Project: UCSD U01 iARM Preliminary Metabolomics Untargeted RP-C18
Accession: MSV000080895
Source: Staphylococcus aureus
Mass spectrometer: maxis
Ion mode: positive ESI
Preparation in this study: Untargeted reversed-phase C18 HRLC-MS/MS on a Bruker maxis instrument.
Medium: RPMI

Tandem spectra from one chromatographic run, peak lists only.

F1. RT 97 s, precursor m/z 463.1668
84.9616 8
86.1000 8
98.0612 8
120.0845 11
128.1054 12
136.0766 16
144.9802 12
162.0887 8
181.0978 10
183.1108 10
195.1444 10
203.0511 100
203.1068 12
204.0520 11
233.1307 10
239.1118 10
240.0665 8
283.1049 45
284.1036 9
364.1071 10
367.9444 9
421.2359 9

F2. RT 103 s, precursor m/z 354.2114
112.0861 38
125.0741 15
136.1153 12
138.1312 10
147.0241 11
148.1085 10
151.0870 10
165.1020 47
167.1182 14
193.0960 11
194.1273 11
195.1120 100
197.1201 14
207.1245 17
235.1222 9
240.0788 9
251.9104 10
254.1580 14
297.9506 10
304.1750 44
305.1683 14
335.0805 15

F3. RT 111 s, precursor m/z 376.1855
50.0027 10
110.0751 15
116.0697 39
124.9926 11
129.1041 12
136.0753 100
137.0842 14
144.0814 11
147.0785 12
173.1376 11
176.9671 11
186.0211 11
206.0832 11
212.1515 11
217.1932 11
223.1394 11
233.1308 29
235.1434 22
261.1229 13
262.1339 13
290.1512 12
359.1548 11

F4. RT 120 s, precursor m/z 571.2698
115.0486 8
116.0701 8
185.0557 18
187.1078 100
194.1886 7
199.1078 9
212.1032 11
213.1249 11
215.1382 8
230.1033 7
240.0961 20
256.1270 10
258.1025 19
268.0913 46
286.0969 26
287.0990 12
338.1370 8
339.1645 14
358.1855 8
367.1630 10
407.2214 9
451.2049 10

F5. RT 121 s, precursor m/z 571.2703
177.0467 14
187.1076 100
188.1141 22
197.1249 15
199.1097 15
212.1038 12
213.1198 15
215.1387 14
217.0732 11
217.1270 14
227.1155 11
228.0934 12
256.1274 11
258.1015 16
268.0871 23
286.1041 14
306.0135 11
339.1664 14
357.1777 13
367.1571 12
373.1029 15
428.2118 13

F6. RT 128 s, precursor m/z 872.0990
203.0503 11
251.0821 30
252.0890 12
253.0930 13
401.0549 7
413.1396 7
432.9856 7
464.0172 7
477.6650 7
508.0603 8
556.6063 7
591.1187 7
606.0841 8
620.6868 7
635.4532 7
644.0101 100
644.1119 7
644.2014 7
645.0076 20
654.0436 7
672.5771 7
759.0947 7

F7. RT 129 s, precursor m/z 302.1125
84.9598 12
103.0556 20
104.0598 11
110.0132 9
116.0650 10
118.0682 9
122.0322 10
130.0650 100
131.0643 10
132.0823 9
132.1008 10
147.0822 10
171.0878 9
185.1275 9
186.0564 9
186.1106 9
187.0909 11
208.9527 10
233.1257 10
238.1669 9
273.0697 9
277.1076 14

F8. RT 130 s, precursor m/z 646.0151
106.0463 11
120.0813 9
177.0528 12
178.0742 10
211.1452 10
223.1388 14
243.1380 10
245.1103 15
273.1025 10
362.0504 10
369.1850 9
381.4624 11
392.1160 11
420.1473 10
420.6935 9
432.9444 11
488.1977 12
492.1853 10
526.2148 12
561.6596 10
644.0092 100
646.0154 10

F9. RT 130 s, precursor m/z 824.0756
164.9348 8
188.0711 8
200.0411 8
203.0521 100
204.0549 14
251.0838 8
372.3008 7
429.2914 8
473.0535 14
531.6783 8
545.3608 9
547.9311 8
566.2199 7
569.1376 8
595.4525 7
605.1009 8
622.0320 11
644.0077 90
669.1532 8
675.5811 8
731.9833 8
755.1346 8

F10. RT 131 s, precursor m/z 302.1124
84.0468 12
96.0442 10
110.0689 11
117.0595 12
119.0510 12
130.0652 100
131.0693 11
140.1408 9
141.0994 12
146.0594 10
152.1053 10
159.0901 14
165.0007 10
170.0588 14
171.0618 10
186.0374 9
187.0529 11
195.0868 15
223.0626 9
227.0991 11
271.0336 9
277.1063 13

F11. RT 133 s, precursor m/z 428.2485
86.0996 15
100.0198 15
130.0510 33
140.0671 23
147.0764 42
148.0845 25
155.1197 16
167.1533 15
169.1396 20
183.1506 20
188.0684 18
197.1264 31
211.1142 15
215.1397 31
227.1012 26
229.1519 20
244.1295 100
289.1534 16
297.0600 14
306.1457 14
315.0584 21
330.1586 15

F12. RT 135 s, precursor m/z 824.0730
72.9298 11
141.1003 10
176.0772 10
188.0930 11
203.0513 98
204.0532 25
221.0542 9
265.1133 10
271.0796 10
302.1347 12
398.1049 15
419.0360 12
429.0406 11
466.1012 12
469.4807 11
480.3979 12
550.0788 10
622.0363 13
629.1698 13
643.6182 10
644.0078 100
645.0082 22

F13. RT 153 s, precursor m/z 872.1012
144.9827 4
175.0157 5
210.9663 6
231.1843 5
251.0813 43
252.0845 12
281.0842 5
418.8244 6
475.1749 5
486.5699 5
515.1923 5
519.9409 5
523.4781 5
554.1099 4
609.0443 5
628.2713 5
644.0103 100
645.0175 26
646.0222 7
669.0920 7
685.0236 5
703.2339 4

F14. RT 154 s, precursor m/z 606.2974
101.0743 7
115.0835 6
130.0587 6
147.0784 22
158.9601 6
220.0210 6
222.0988 7
223.0182 7
227.0999 12
243.0855 6
244.1287 100
245.1342 20
246.1316 8
266.9225 6
282.1584 6
287.0817 6
300.1786 6
317.1701 6
399.2142 8
409.4310 6
444.2322 8
515.1472 6

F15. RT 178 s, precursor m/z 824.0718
158.0620 24
159.0591 9
164.9308 10
175.0411 19
183.1018 9
202.0797 21
202.1159 9
203.0541 100
204.0533 10
205.0573 15
207.1034 9
361.1811 10
393.0537 10
443.1296 10
443.6863 9
461.9644 10
512.1194 9
543.8673 10
638.0974 10
644.0084 96
645.0100 13
667.4885 11

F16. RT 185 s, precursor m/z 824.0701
175.0383 7
201.0574 7
203.0521 100
204.0551 11
229.1514 9
262.9811 7
402.1227 8
403.1438 8
455.4585 9
518.1788 7
519.5327 7
532.0952 8
536.0972 8
602.2974 9
607.2158 8
622.0371 12
641.0684 8
644.0082 74
644.1979 8
645.0103 15
646.1671 8
754.3756 7

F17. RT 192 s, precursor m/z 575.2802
120.0812 57
155.0877 23
175.1077 27
180.1121 21
195.1081 30
216.0983 23
217.1248 39
226.1183 37
229.1537 44
245.1277 43
259.0741 24
314.1693 68
315.1717 21
323.1703 25
331.1614 43
350.1344 23
428.2132 100
429.2160 38
470.2308 21
477.2583 20
500.2356 25
575.2839 21

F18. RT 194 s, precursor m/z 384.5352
101.0683 11
110.0726 100
110.9702 10
116.0679 18
155.0924 37
169.1303 26
178.0504 11
181.0980 17
183.1498 22
202.1080 12
207.1248 9
208.1058 19
217.1169 11
235.1160 14
249.0975 11
252.1407 19
259.1313 21
266.1242 42
286.1709 11
311.1046 10
318.1543 10
365.0789 10

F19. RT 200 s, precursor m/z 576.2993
101.0707 15
110.0716 32
120.0819 45
126.0557 18
155.0928 35
183.1504 15
217.1188 93
226.1180 24
229.1565 23
234.1080 16
235.1184 42
245.1271 35
259.1321 20
266.1241 31
314.1695 100
315.1716 23
331.1576 30
363.1753 43
419.7123 17
428.2111 46
429.2156 25
500.2351 21

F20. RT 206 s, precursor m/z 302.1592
84.0450 14
98.0624 16
102.0630 21
110.0737 14
119.0498 18
120.0508 14
130.0508 46
136.0745 100
147.0760 23
148.0789 20
151.1223 15
169.1308 29
174.1174 18
186.1567 16
187.1399 13
197.1260 45
217.1289 15
227.0975 18
233.1288 54
237.1574 15
243.1155 17
244.1279 21

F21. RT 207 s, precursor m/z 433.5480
110.0725 100
166.0605 37
169.1343 32
199.1078 28
207.1188 41
208.1098 39
217.1174 79
221.1017 84
264.1235 33
266.1252 44
285.0992 39
294.1194 38
310.1406 46
324.1370 29
332.1286 29
336.1902 41
349.1591 35
364.1801 28
388.1690 73
388.6649 36
391.1736 33
413.1608 35

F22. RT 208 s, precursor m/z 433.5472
84.0468 47
101.0733 28
110.0721 100
165.0777 33
183.1472 45
193.1096 30
204.0751 35
207.1230 49
217.1177 85
221.1017 80
235.1157 68
252.1397 29
285.1026 48
294.1200 30
296.1554 39
310.1405 66
342.1721 32
349.1615 30
363.1772 46
388.1615 38
391.1670 27
413.1586 32

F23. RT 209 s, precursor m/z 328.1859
86.1003 13
110.0698 24
116.0739 34
118.0897 19
130.0627 20
132.0778 15
136.0820 12
140.0749 14
148.0854 14
155.1191 26
164.1036 17
166.0652 12
183.1118 100
183.1473 43
192.0586 13
229.1520 47
230.1534 14
244.1651 17
251.2039 12
285.1087 14
303.1187 19
313.1120 13

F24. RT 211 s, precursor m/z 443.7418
86.0993 16
110.0703 16
147.0769 17
166.0599 17
169.1313 24
183.1478 23
185.1703 26
197.1268 16
207.1245 16
209.0920 19
213.0890 24
213.1246 20
217.1190 65
227.1023 22
230.1153 32
233.1227 16
235.1193 100
235.1532 26
236.1227 19
314.1735 28
318.1522 18
363.1732 51

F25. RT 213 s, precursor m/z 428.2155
110.0719 87
116.0700 20
155.0923 22
166.0627 25
183.1476 68
191.0805 22
197.1279 29
199.1089 24
207.1215 53
217.1171 28
225.1325 19
235.1160 36
241.1132 20
252.0815 25
266.1241 42
269.1042 100
294.1165 39
296.1642 21
302.1405 19
316.1418 26
328.1377 20
363.1722 18

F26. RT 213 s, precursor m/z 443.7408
84.0844 23
86.0991 20
110.0706 24
138.0645 21
155.0921 30
166.0598 40
169.1322 26
178.0823 17
183.1497 17
197.1290 22
217.1178 61
230.1133 50
231.1138 17
235.1186 100
236.1184 20
272.1584 17
294.1117 22
294.1443 17
296.1604 17
314.1662 37
363.1759 17
410.2005 20

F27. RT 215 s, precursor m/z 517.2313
136.0412 20
154.0485 30
155.0825 24
173.1339 19
182.0458 100
183.1497 25
197.0904 96
229.1531 81
230.1573 17
243.1505 15
244.1258 28
245.0978 15
284.1227 15
289.0829 30
290.0879 20
294.1517 17
330.1971 15
392.1825 15
410.1904 20
453.2366 19
458.2418 15
461.1657 15

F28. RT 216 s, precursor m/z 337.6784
84.0467 16
84.0607 9
110.0705 22
113.0715 10
128.0727 9
130.0496 56
136.0746 34
137.0775 9
143.1175 36
147.0761 62
162.0903 9
171.0723 11
172.1138 10
181.0980 9
209.1051 10
211.1427 9
227.1036 16
233.1283 48
234.1337 12
244.1283 100
245.1282 9
261.1249 8

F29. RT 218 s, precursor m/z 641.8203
101.0715 8
110.0711 10
217.1183 71
235.1189 18
244.1279 7
266.1203 20
269.1036 30
294.1168 12
302.1379 8
314.1694 100
315.1732 24
339.1988 12
363.1758 24
380.1677 18
380.6724 10
391.1714 10
397.1653 21
398.1665 7
428.6953 8
485.2382 12
574.3146 8
631.2748 10

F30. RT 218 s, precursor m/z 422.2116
86.0997 21
98.0618 14
110.0719 25
120.0808 16
145.1000 16
156.0744 19
183.1475 17
208.0859 14
211.1436 100
212.1481 25
225.0961 17
233.1332 16
244.1199 18
263.1419 15
294.1230 15
305.1687 14
306.1040 36
307.1056 28
308.1084 23
326.2118 16
417.2108 15
420.1932 18
